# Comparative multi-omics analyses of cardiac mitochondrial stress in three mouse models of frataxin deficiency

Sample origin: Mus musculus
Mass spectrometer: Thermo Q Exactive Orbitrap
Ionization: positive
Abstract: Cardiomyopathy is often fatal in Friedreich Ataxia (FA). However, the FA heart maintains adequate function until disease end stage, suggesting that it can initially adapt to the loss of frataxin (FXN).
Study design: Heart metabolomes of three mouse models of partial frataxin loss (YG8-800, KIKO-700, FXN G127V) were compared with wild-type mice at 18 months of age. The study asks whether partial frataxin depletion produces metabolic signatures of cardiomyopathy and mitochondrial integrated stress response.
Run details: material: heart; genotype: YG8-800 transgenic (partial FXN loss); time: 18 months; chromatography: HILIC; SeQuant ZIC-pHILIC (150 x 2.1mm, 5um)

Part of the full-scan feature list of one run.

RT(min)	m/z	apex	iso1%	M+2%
6.42	244.089	8.2e4	-	-
6.42	196.983	7.2e4	-	-
6.42	231.084	6.6e4	-	-
6.42	311.040	6.5e4	-	-
6.42	279.068	5.9e4	-	-
6.42	339.030	4.1e4	-	-
6.42	218.966	4.1e4	-	-
6.42	392.097	4.0e4	-	-
6.42	209.102	3.7e4	-	-
6.42	317.048	3.4e4	-	-
6.42	240.109	3.4e4	-	-
6.42	244.005	3.1e4	-	-
6.44	102.066	1.5e5	-	-
6.44	180.102	8.6e4	-	-
6.44	121.072	4.5e4	-	-
6.44	109.076	3.0e4	-	-
6.46	95.060	5.1e5	-	-
6.46	195.099	2.1e5	7	-
6.46	184.057	1.8e5	9	21
6.46	200.034	7.7e4	-	-
6.46	164.107	7.1e4	-	-
6.46	215.103	4.7e4	-	-
6.46	205.060	3.3e4	-	-
6.48	178.086	1.3e5	-	-
6.48	204.057	4.0e4	-	-
6.53	74.096	2.5e5	-	-
6.53	260.160	6.8e4	-	-
6.55	225.033	6.5e4	-	-
6.55	168.065	3.7e4	-	-
6.57	182.081	5.0e5	11	-
6.57	228.098	8.1e4	-	-
6.57	277.103	5.3e4	-	-
6.57	148.993	3.7e4	-	-
6.57	321.066	2.9e4	-	-
6.59	120.081	3.3e5	-	-
6.59	112.050	2.9e5	5	-
6.59	247.004	9.3e4	-	-
6.59	250.080	5.7e4	-	-
6.59	329.005	5.7e4	-	-
6.59	299.084	4.5e4	-	-
